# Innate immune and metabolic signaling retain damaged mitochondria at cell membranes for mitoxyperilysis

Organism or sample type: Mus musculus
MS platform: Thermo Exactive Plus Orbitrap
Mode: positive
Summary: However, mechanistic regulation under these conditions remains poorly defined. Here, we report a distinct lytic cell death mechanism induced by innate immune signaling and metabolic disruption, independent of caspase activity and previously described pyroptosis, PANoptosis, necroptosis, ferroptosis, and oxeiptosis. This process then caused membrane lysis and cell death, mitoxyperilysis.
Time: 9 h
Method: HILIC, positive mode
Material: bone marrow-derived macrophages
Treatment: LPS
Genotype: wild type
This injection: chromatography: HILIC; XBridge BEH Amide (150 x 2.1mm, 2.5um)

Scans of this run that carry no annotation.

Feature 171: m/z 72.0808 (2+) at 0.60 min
72.081 100
57.058 2
55.055 4
55.042 1

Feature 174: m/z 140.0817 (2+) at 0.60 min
140.082 39
122.071 19
112.095 7
111.092 3
99.100 7
99.055 45
98.096 6
98.079 8
98.071 37
97.076 5
96.081 3
81.021 6
58.029 100
57.045 6

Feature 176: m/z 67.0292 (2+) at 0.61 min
67.054 1
67.029 100

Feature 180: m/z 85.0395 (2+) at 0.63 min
85.076 3
85.040 100

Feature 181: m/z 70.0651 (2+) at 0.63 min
70.065 100
68.050 6
55.042 4
53.039 1

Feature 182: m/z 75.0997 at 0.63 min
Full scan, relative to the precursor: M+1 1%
75.100 100
58.029 1

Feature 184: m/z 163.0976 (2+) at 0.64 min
163.098 29
140.082 5
136.087 4
123.079 3
122.071 63
89.060 14
82.053 5
81.045 73
57.070 15
55.055 6
54.034 100

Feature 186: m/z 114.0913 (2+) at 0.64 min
114.091 100
97.084 15
96.081 6
86.096 8
86.060 27
74.047 3
72.081 90
71.069 10
70.065 22
69.070 2
58.065 17
55.055 4

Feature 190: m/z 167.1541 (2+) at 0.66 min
167.154 75
150.128 15
139.123 4
138.115 2
125.107 20
125.082 100
124.112 10
122.096 14
112.112 2
98.096 3
96.081 11
72.081 5
70.065 4

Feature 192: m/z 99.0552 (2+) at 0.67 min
99.055 100
82.065 6
82.048 18
81.070 4
72.044 24
71.069 3
71.061 3
58.065 4
58.053 5
58.029 38
57.058 4
57.045 21
56.050 8
55.038 4

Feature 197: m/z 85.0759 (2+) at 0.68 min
85.076 100
68.050 19

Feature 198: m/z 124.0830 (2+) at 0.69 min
83.060 100
83.056 27
83.024 23

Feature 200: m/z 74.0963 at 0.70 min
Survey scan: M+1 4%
74.096 100

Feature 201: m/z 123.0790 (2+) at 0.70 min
123.079 5
82.053 100

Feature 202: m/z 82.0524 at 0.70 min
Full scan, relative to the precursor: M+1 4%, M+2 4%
82.053 100
55.038 81
54.034 23

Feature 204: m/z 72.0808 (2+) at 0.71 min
72.081 100
57.058 2
55.055 4

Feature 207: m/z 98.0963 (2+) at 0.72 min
98.096 84
81.070 4
81.045 100
71.060 5
70.065 23
69.057 2
57.045 35
57.021 3
56.050 13
56.037 3
55.055 4
54.034 24

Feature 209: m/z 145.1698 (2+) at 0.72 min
145.170 18
121.966 46
103.955 2
101.115 7
100.112 100
89.060 6
72.081 6
62.929 6
58.065 53
57.070 5

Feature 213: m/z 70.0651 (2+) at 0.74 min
70.065 100
68.050 6
55.042 5
53.039 1

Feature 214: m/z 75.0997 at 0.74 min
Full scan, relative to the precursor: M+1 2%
75.100 100
58.029 1

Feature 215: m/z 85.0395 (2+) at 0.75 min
85.040 100
68.050 1

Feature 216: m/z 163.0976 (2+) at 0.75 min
163.098 37
140.082 5
136.087 4
123.079 4
122.071 61
110.071 3
107.070 3
89.060 13
82.053 4
81.045 70
57.070 13
55.055 5
54.034 100

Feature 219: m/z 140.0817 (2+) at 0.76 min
140.082 40
122.071 20
112.095 8
99.100 6
99.055 46
98.096 7
98.079 10
98.071 42
97.076 5
96.081 4
81.021 4
70.065 3
58.029 100
57.045 7

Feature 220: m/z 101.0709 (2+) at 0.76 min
101.071 13
84.068 2
60.045 10
59.061 100
57.070 22
56.050 3
55.055 8

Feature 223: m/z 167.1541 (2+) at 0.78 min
167.154 100
150.128 21
139.123 5
138.115 3
126.128 2
125.107 23
125.082 97
124.112 14
122.096 20
112.112 2
98.096 5
96.081 14
72.081 6
70.065 6

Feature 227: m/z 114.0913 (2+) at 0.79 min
114.091 100
97.084 15
97.065 2
96.081 6
86.096 9
86.060 25
79.054 2
74.047 2
72.081 83
71.069 10
70.065 22
69.070 2
58.065 15
55.055 4

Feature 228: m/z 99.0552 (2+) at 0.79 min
99.055 100
82.065 4
82.048 18
81.070 4
72.044 25
71.069 6
71.060 3
58.053 6
58.029 45
57.058 4
57.045 27
56.050 8
55.038 5
54.034 3

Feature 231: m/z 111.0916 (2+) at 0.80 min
111.092 100
94.065 1
83.060 1
70.065 13
70.040 4
69.070 2
69.045 1
68.997 1
55.055 1

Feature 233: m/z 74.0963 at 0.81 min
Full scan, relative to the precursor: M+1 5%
74.096 100

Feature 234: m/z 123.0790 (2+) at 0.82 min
123.079 5
82.053 100
